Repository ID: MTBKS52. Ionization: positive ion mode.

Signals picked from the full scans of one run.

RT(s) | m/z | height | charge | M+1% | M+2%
970 | 112.519 | 2.6e1 | - | - | -
970 | 703.702 | 2.5e1 | - | - | -
970 | 557.581 | 2.2e1 | - | - | -
970 | 743.714 | 1.6e1 | - | - | -
970 | 560.526 | 4.9e1 | - | - | -
970 | 672.634 | 4.4e1 | - | - | -
970 | 688.671 | 4.2e1 | - | - | -
970 | 146.984 | 4.1e1 | - | - | -
970 | 544.490 | 3.3e1 | - | - | -
970 | 466.436 | 2.6e1 | - | - | -
970 | 708.721 | 2.4e1 | - | - | -
970 | 115.085 | 1.1e1 | - | - | -
971 | 520.487 | 5.0e1 | - | - | -
971 | 642.596 | 4.7e1 | - | - | -
971 | 413.275 | 4.6e1 | - | - | -
971 | 666.681 | 4.1e1 | - | - | -
971 | 637.656 | 4.1e1 | - | - | -
971 | 677.686 | 2.9e1 | - | - | -
971 | 707.485 | 1.4e1 | - | - | -
971 | 522.500 | 6.4e1 | - | - | -
971 | 662.664 | 6.4e1 | - | - | -
971 | 569.580 | 4.9e1 | - | - | -
971 | 555.574 | 4.1e1 | - | - | -
971 | 718.712 | 2.8e1 | - | - | -
971 | 129.992 | 2.2e1 | - | - | -
971 | 469.925 | 1.7e1 | - | - | -
971 | 101.010 | 1.2e1 | - | - | -
972 | 567.566 | 6.1e1 | - | - | -
972 | 660.643 | 6.1e1 | - | - | -
972 | 652.664 | 5.6e1 | - | - | -
972 | 532.483 | 4.4e1 | - | - | -
972 | 186.982 | 3.1e1 | - | - | -
972 | 518.460 | 2.7e1 | - | - | -
972 | 319.296 | 2.4e1 | - | - | -
972 | 485.368 | 2.0e1 | - | - | -
972 | 696.623 | 1.9e1 | - | - | -
972 | 728.730 | 1.9e1 | - | - | -
972 | 243.884 | 1.2e1 | - | - | -
972 | 517.460 | 1.2e1 | - | - | -
972 | 496.483 | 5.3e1 | - | - | -
972 | 678.689 | 4.9e1 | - | - | -
972 | 362.927 | 2.6e1 | - | - | -
972 | 113.964 | 1.7e1 | - | - | -
972 | 557.474 | 1.6e1 | - | - | -
973 | 523.498 | 3.9e1 | - | - | -
973 | 575.530 | 3.7e1 | - | - | -
973 | 480.455 | 3.1e1 | - | - | -
973 | 478.441 | 2.1e1 | - | - | -
973 | 490.438 | 1.9e1 | - | - | -
973 | 170.097 | 1.8e1 | - | - | -
973 | 543.560 | 1.4e1 | - | - | -
973 | 102.072 | 1.2e1 | - | - | -
973 | 595.602 | 6.2e1 | - | - | -
973 | 600.548 | 5.0e1 | - | - | -
973 | 494.478 | 3.6e1 | - | - | -
973 | 509.492 | 2.9e1 | - | - | -
973 | 497.484 | 2.8e1 | - | - | -
973 | 671.625 | 2.8e1 | - | - | -
973 | 136.022 | 2.0e1 | - | - | -
973 | 384.336 | 1.9e1 | - | - | -
973 | 102.128 | 1.2e1 | - | - | -
974 | 551.531 | 4.9e1 | - | - | -
974 | 506.469 | 3.8e1 | - | - | -
974 | 544.490 | 3.3e1 | - | - | -
974 | 145.955 | 2.7e1 | - | - | -
974 | 443.339 | 2.2e1 | - | - | -
974 | 720.742 | 1.5e1 | - | - | -
974 | 581.585 | 6.4e1 | - | - | -
974 | 609.608 | 6.1e1 | - | - | -
974 | 567.561 | 5.5e1 | - | - | -
974 | 664.664 | 5.4e1 | 1 | 56 | -
974 | 563.533 | 5.0e1 | - | - | -
974 | 546.504 | 5.0e1 | - | - | -
974 | 692.698 | 4.7e1 | - | - | -
974 | 549.526 | 3.9e1 | - | - | -
974 | 645.612 | 3.8e1 | - | - | -
974 | 688.680 | 3.6e1 | - | - | -
974 | 511.501 | 3.4e1 | - | - | -
974 | 584.609 | 3.2e1 | - | - | -
974 | 484.478 | 3.2e1 | - | - | -
974 | 702.867 | 1.7e1 | - | - | -
974 | 421.331 | 1.6e1 | - | - | -
975 | 572.514 | 4.8e1 | - | - | -
975 | 603.570 | 4.5e1 | - | - | -
975 | 535.505 | 3.1e1 | - | - | -
975 | 517.449 | 1.4e1 | - | - | -
975 | 562.366 | 1.1e1 | - | - | -
975 | 103.957 | 2.9e1 | - | - | -
975 | 673.636 | 2.6e1 | - | - | -
975 | 427.318 | 2.5e1 | - | - | -
975 | 519.461 | 2.4e1 | - | - | -
975 | 441.318 | 1.6e1 | - | - | -
975 | 326.875 | 1.3e1 | - | - | -
976 | 184.985 | 5.8e1 | - | - | -
976 | 674.658 | 5.7e1 | - | - | -
976 | 619.591 | 5.1e1 | - | - | -
976 | 633.156 | 3.1e1 | - | - | -
976 | 706.699 | 2.2e1 | - | - | -
976 | 393.303 | 1.8e1 | - | - | -
976 | 457.318 | 1.6e1 | - | - | -
976 | 662.653 | 6.2e1 | - | - | -
976 | 494.469 | 3.4e1 | - | - | -
976 | 561.510 | 2.8e1 | - | - | -
976 | 468.456 | 2.3e1 | - | - | -
976 | 685.638 | 1.7e1 | - | - | -
977 | 630.589 | 6.4e1 | - | - | -
977 | 607.595 | 6.1e1 | - | - | -
977 | 520.488 | 6.1e1 | - | - | -
977 | 676.674 | 5.2e1 | - | - | -
977 | 586.531 | 4.6e1 | - | - | -
977 | 570.602 | 3.7e1 | - | - | -
977 | 703.673 | 2.1e1 | - | - | -
977 | 720.721 | 2.1e1 | - | - | -
977 | 100.012 | 1.9e1 | - | - | -
977 | 520.482 | 4.9e1 | - | - | -
977 | 546.493 | 4.2e1 | - | - | -
977 | 338.339 | 3.4e1 | - | - | -
977 | 443.323 | 2.8e1 | - | - | -
977 | 742.701 | 1.6e1 | - | - | -
977 | 494.813 | 1.6e1 | - | - | -
978 | 508.490 | 4.4e1 | - | - | -
978 | 355.282 | 1.7e1 | - | - | -
978 | 526.530 | 6.5e1 | - | - | -
978 | 560.517 | 6.3e1 | - | - | -
978 | 638.662 | 4.9e1 | - | - | -
978 | 430.917 | 4.3e1 | - | - | -
978 | 686.653 | 3.8e1 | - | - | -
978 | 528.549 | 3.2e1 | - | - | -
978 | 659.624 | 2.9e1 | - | - | -
978 | 495.472 | 2.4e1 | - | - | -
978 | 453.779 | 1.6e1 | - | - | -
979 | 637.639 | 4.6e1 | - | - | -
979 | 496.484 | 4.2e1 | - | - | -
979 | 647.628 | 4.0e1 | - | - | -
979 | 532.477 | 3.6e1 | - | - | -
979 | 518.475 | 3.0e1 | - | - | -
979 | 197.972 | 1.2e1 | - | - | -
979 | 579.559 | 6.4e1 | - | - | -
979 | 638.650 | 6.4e1 | - | - | -
979 | 581.581 | 5.9e1 | - | - | -
979 | 621.614 | 5.8e1 | - | - | -
979 | 623.626 | 4.9e1 | - | - | -
979 | 642.586 | 4.3e1 | - | - | -
979 | 680.678 | 3.5e1 | - | - | -
979 | 556.480 | 2.0e1 | - | - | -
979 | 685.438 | 1.6e1 | - | - | -
979 | 401.940 | 1.1e1 | - | - | -
980 | 574.534 | 6.0e1 | - | - | -
980 | 678.678 | 5.4e1 | - | - | -
980 | 661.639 | 3.4e1 | - | - | -
980 | 514.536 | 3.1e1 | - | - | -
980 | 716.705 | 3.0e1 | - | - | -
980 | 129.987 | 1.9e1 | - | - | -
980 | 545.496 | 1.8e1 | - | - | -
980 | 454.436 | 1.7e1 | - | - | -
980 | 707.494 | 1.3e1 | - | - | -
980 | 574.527 | 6.7e1 | - | - | -
980 | 628.579 | 5.6e1 | - | - | -
980 | 649.645 | 4.7e1 | - | - | -
980 | 589.553 | 3.0e1 | - | - | -
980 | 544.481 | 2.9e1 | - | - | -
980 | 468.448 | 2.5e1 | - | - | -
980 | 453.796 | 1.6e1 | - | - | -
981 | 512.511 | 6.5e1 | - | - | -
981 | 534.506 | 6.2e1 | - | - | -
981 | 141.960 | 5.2e1 | - | - | -
981 | 597.609 | 3.7e1 | - | - | -
981 | 682.643 | 2.7e1 | - | - | -
981 | 684.641 | 2.6e1 | - | - | -
981 | 698.656 | 2.6e1 | - | - | -
981 | 500.513 | 2.1e1 | - | - | -
981 | 170.095 | 1.8e1 | - | - | -
981 | 327.252 | 1.5e1 | - | - | -
981 | 182.994 | 1.4e1 | - | - | -
981 | 614.560 | 4.9e1 | - | - | -
981 | 498.505 | 4.4e1 | - | - | -
981 | 537.518 | 4.3e1 | - | - | -
981 | 482.467 | 3.7e1 | - | - | -
981 | 413.271 | 3.5e1 | - | - | -
981 | 504.457 | 2.3e1 | - | - | -
981 | 429.312 | 1.7e1 | - | - | -
981 | 537.909 | 1.6e1 | - | - | -
981 | 357.255 | 1.2e1 | - | - | -
982 | 664.672 | 5.9e1 | - | - | -
982 | 497.486 | 3.1e1 | - | - | -
982 | 689.664 | 2.8e1 | - | - | -
982 | 645.617 | 2.8e1 | - | - | -
982 | 519.464 | 2.0e1 | - | - | -
982 | 383.292 | 2.0e1 | - | - | -
982 | 591.559 | 4.3e1 | - | - | -
982 | 614.568 | 4.3e1 | - | - | -
982 | 619.600 | 4.1e1 | - | - | -
982 | 603.563 | 3.9e1 | - | - | -
982 | 673.637 | 2.9e1 | - | - | -
982 | 102.082 | 1.7e1 | - | - | -
982 | 695.715 | 1.1e1 | - | - | -
983 | 700.673 | 2.8e1 | - | - | -
983 | 541.562 | 2.6e1 | - | - | -
983 | 186.982 | 2.0e1 | - | - | -
983 | 472.494 | 1.6e1 | - | - | -
983 | 802.799 | 1.1e1 | - | - | -
983 | 672.645 | 4.4e1 | - | - | -
983 | 688.674 | 4.4e1 | - | - | -
983 | 702.675 | 3.5e1 | - | - | -
983 | 629.582 | 2.7e1 | - | - | -
983 | 708.726 | 2.5e1 | - | - | -
983 | 145.956 | 2.3e1 | - | - | -
983 | 712.665 | 1.9e1 | - | - | -
984 | 600.543 | 4.7e1 | - | - | -
984 | 549.523 | 4.2e1 | - | - | -
984 | 494.470 | 3.8e1 | - | - | -
984 | 704.697 | 3.1e1 | - | - | -
984 | 640.579 | 3.1e1 | - | - | -
984 | 585.521 | 2.0e1 | - | - | -
984 | 111.520 | 1.9e1 | - | - | -
984 | 105.957 | 1.7e1 | - | - | -
984 | 112.515 | 1.2e1 | - | - | -
984 | 588.545 | 6.6e1 | - | - | -
984 | 560.511 | 5.8e1 | - | - | -
984 | 595.589 | 5.2e1 | - | - | -
984 | 139.989 | 4.3e1 | - | - | -
984 | 617.581 | 3.9e1 | - | - | -
984 | 643.602 | 2.4e1 | - | - | -
984 | 730.728 | 2.2e1 | - | - | -
984 | 584.510 | 2.1e1 | - | - | -
984 | 687.650 | 2.1e1 | - | - | -
985 | 621.609 | 5.0e1 | - | - | -
985 | 633.609 | 4.6e1 | - | - | -
985 | 583.598 | 4.1e1 | - | - | -
985 | 666.676 | 3.6e1 | - | - | -
985 | 675.654 | 3.1e1 | - | - | -
985 | 528.530 | 2.7e1 | - | - | -
985 | 186.150 | 1.6e1 | - | - | -
985 | 647.630 | 4.4e1 | - | - | -
985 | 525.518 | 3.5e1 | - | - | -
985 | 523.508 | 3.1e1 | - | - | -
985 | 716.700 | 2.4e1 | - | - | -
985 | 557.464 | 1.7e1 | - | - | -
985 | 453.778 | 1.7e1 | - | - | -
985 | 341.276 | 1.5e1 | - | - | -
985 | 832.641 | 1.1e1 | - | - | -
986 | 184.987 | 4.7e1 | - | - | -
986 | 103.960 | 3.1e1 | - | - | -
986 | 469.929 | 2.0e1 | - | - | -
986 | 619.442 | 1.7e1 | - | - | -
987 | 508.481 | 5.1e1 | - | - | -
987 | 577.546 | 5.0e1 | - | - | -
987 | 605.589 | 5.0e1 | - | - | -
987 | 678.677 | 4.7e1 | - | - | -
987 | 661.640 | 3.4e1 | - | - | -
987 | 530.845 | 1.2e1 | - | - | -
987 | 638.647 | 5.6e1 | - | - | -
987 | 146.981 | 5.2e1 | - | - | -
987 | 579.570 | 5.0e1 | - | - | -
987 | 511.498 | 2.8e1 | - | - | -
987 | 480.440 | 2.6e1 | - | - | -
987 | 492.455 | 2.1e1 | - | - | -
987 | 585.588 | 1.8e1 | - | - | -
987 | 136.023 | 1.7e1 | - | - | -
988 | 660.644 | 6.4e1 | - | - | -
988 | 644.604 | 6.3e1 | - | - | -
988 | 565.552 | 4.8e1 | - | - | -
988 | 619.603 | 4.3e1 | - | - | -
988 | 566.888 | 3.2e1 | - | - | -
988 | 149.936 | 1.3e1 | - | - | -
988 | 635.627 | 4.4e1 | - | - | -
988 | 506.469 | 3.4e1 | - | - | -
988 | 518.470 | 2.7e1 | - | - | -
988 | 471.337 | 2.1e1 | - | - | -
988 | 468.456 | 2.1e1 | - | - | -
988 | 384.357 | 1.2e1 | - | - | -
989 | 522.501 | 6.4e1 | - | - | -
989 | 534.499 | 6.4e1 | - | - | -
989 | 652.658 | 6.1e1 | - | - | -
989 | 362.928 | 5.3e1 | - | - | -
989 | 749.542 | 4.6e1 | 1 | 39 | -
989 | 601.542 | 3.3e1 | - | - | -
989 | 541.547 | 3.3e1 | - | - | -
989 | 589.545 | 3.2e1 | - | - | -
989 | 528.546 | 2.8e1 | - | - | -
989 | 434.357 | 2.6e1 | - | - | -
989 | 838.821 | 2.6e1 | - | - | -
989 | 702.876 | 1.6e1 | - | - | -
989 | 145.955 | 1.2e1 | - | - | -
989 | 539.534 | 3.6e1 | - | - | -
989 | 129.987 | 3.4e1 | - | - | -
989 | 514.536 | 2.4e1 | - | - | -
989 | 485.365 | 2.3e1 | - | - | -
989 | 398.337 | 2.3e1 | - | - | -
989 | 509.478 | 2.0e1 | - | - | -
989 | 102.126 | 1.5e1 | - | - | -
989 | 729.690 | 1.1e1 | - | - | -
990 | 397.323 | 6.1e1 | - | - | -
990 | 603.567 | 3.8e1 | - | - | -
990 | 115.088 | 3.4e1 | - | - | -
990 | 651.666 | 3.2e1 | - | - | -
990 | 516.449 | 1.6e1 | - | - | -
990 | 567.566 | 5.3e1 | - | - | -
990 | 593.590 | 5.1e1 | - | - | -
990 | 551.544 | 3.5e1 | - | - | -
990 | 691.691 | 3.5e1 | - | - | -
990 | 629.563 | 2.7e1 | - | - | -
990 | 493.456 | 1.2e1 | - | - | -
991 | 588.553 | 6.4e1 | - | - | -
991 | 526.537 | 6.3e1 | - | - | -
991 | 628.585 | 5.1e1 | - | - | -
991 | 520.481 | 4.9e1 | - | - | -
991 | 591.566 | 4.6e1 | - | - | -
991 | 705.511 | 3.9e1 | - | - | -
991 | 338.341 | 3.8e1 | - | - | -
991 | 635.623 | 3.8e1 | - | - | -
991 | 586.534 | 3.4e1 | - | - | -
991 | 528.538 | 3.4e1 | - | - | -
991 | 355.277 | 3.0e1 | - | - | -
991 | 530.475 | 2.6e1 | - | - | -
991 | 671.637 | 2.0e1 | - | - | -
991 | 571.481 | 1.8e1 | - | - | -
991 | 730.727 | 1.7e1 | - | - | -
991 | 513.530 | 1.7e1 | - | - | -
991 | 700.524 | 1.6e1 | - | - | -
991 | 732.769 | 1.6e1 | - | - | -
991 | 413.267 | 4.1e1 | - | - | -
991 | 692.693 | 3.5e1 | - | - | -
991 | 677.664 | 2.9e1 | - | - | -
991 | 615.545 | 2.3e1 | - | - | -
991 | 681.699 | 2.0e1 | - | - | -
991 | 197.974 | 1.2e1 | - | - | -
992 | 662.662 | 5.9e1 | - | - | -
992 | 609.609 | 5.6e1 | - | - | -
992 | 597.614 | 5.0e1 | - | - | -
992 | 537.507 | 4.3e1 | - | - | -
992 | 617.591 | 3.2e1 | - | - | -
992 | 587.531 | 2.6e1 | - | - | -
992 | 401.946 | 2.5e1 | - | - | -
992 | 974.837 | 1.2e1 | - | - | -
992 | 471.461 | 1.2e1 | - | - | -
992 | 630.598 | 5.9e1 | - | - | -
992 | 553.550 | 4.7e1 | - | - | -
992 | 537.522 | 2.9e1 | - | - | -
992 | 143.959 | 2.4e1 | - | - | -
992 | 531.381 | 1.8e1 | - | - | -
992 | 706.530 | 1.7e1 | - | - | -
992 | 105.955 | 1.6e1 | - | - | -
993 | 607.606 | 6.1e1 | - | - | -
993 | 593.577 | 5.3e1 | - | - | -
993 | 498.904 | 4.3e1 | - | - | -
993 | 609.621 | 4.2e1 | - | - | -
993 | 103.957 | 3.2e1 | - | - | -
993 | 535.503 | 3.1e1 | - | - | -
993 | 575.536 | 3.1e1 | - | - | -
993 | 326.882 | 2.2e1 | - | - | -
993 | 537.909 | 1.9e1 | - | - | -
993 | 599.631 | 1.4e1 | - | - | -
993 | 660.642 | 5.9e1 | - | - | -
993 | 631.599 | 4.2e1 | - | - | -
993 | 570.599 | 3.2e1 | - | - | -
993 | 506.467 | 2.9e1 | - | - | -
993 | 469.932 | 2.9e1 | - | - | -
993 | 545.483 | 2.0e1 | - | - | -
993 | 643.589 | 2.0e1 | - | - | -
993 | 186.149 | 1.7e1 | - | - | -
993 | 667.585 | 1.5e1 | - | - | -
994 | 605.576 | 5.7e1 | - | - | -
994 | 141.962 | 3.5e1 | - | - | -
994 | 600.545 | 3.2e1 | - | - | -
994 | 612.643 | 2.5e1 | - | - | -
994 | 626.204 | 2.1e1 | - | - | -
994 | 729.711 | 1.5e1 | - | - | -
994 | 672.636 | 5.3e1 | - | - | -
994 | 644.614 | 5.2e1 | - | - | -
994 | 670.633 | 2.9e1 | - | - | -
994 | 399.312 | 2.8e1 | - | - | -
994 | 547.501 | 2.7e1 | - | - | -
994 | 634.882 | 2.7e1 | - | - | -
994 | 401.934 | 2.4e1 | - | - | -
994 | 838.849 | 1.9e1 | - | - | -
995 | 579.563 | 5.7e1 | - | - | -
995 | 560.516 | 5.2e1 | 1 | 55 | -
995 | 413.277 | 4.4e1 | - | - | -
995 | 496.479 | 4.0e1 | - | - | -
995 | 624.206 | 3.8e1 | - | - | -
995 | 443.338 | 3.2e1 | - | - | -
995 | 702.694 | 2.7e1 | - | - | -
995 | 689.673 | 2.6e1 | - | - | -
995 | 478.449 | 1.6e1 | - | - | -
995 | 633.612 | 3.8e1 | - | - | -
995 | 628.573 | 3.5e1 | - | - | -
995 | 506.477 | 3.3e1 | - | - | -
995 | 583.610 | 3.1e1 | - | - | -
995 | 629.582 | 2.9e1 | - | - | -
995 | 584.613 | 2.8e1 | - | - | -
995 | 545.475 | 2.0e1 | - | - | -
995 | 499.509 | 1.6e1 | - | - | -
996 | 658.629 | 5.1e1 | - | - | -
996 | 525.517 | 3.1e1 | - | - | -
996 | 523.504 | 2.8e1 | - | - | -
996 | 136.020 | 2.0e1 | - | - | -
996 | 625.196 | 1.9e1 | - | - | -
996 | 494.472 | 3.6e1 | - | - | -
996 | 617.579 | 3.0e1 | - | - | -
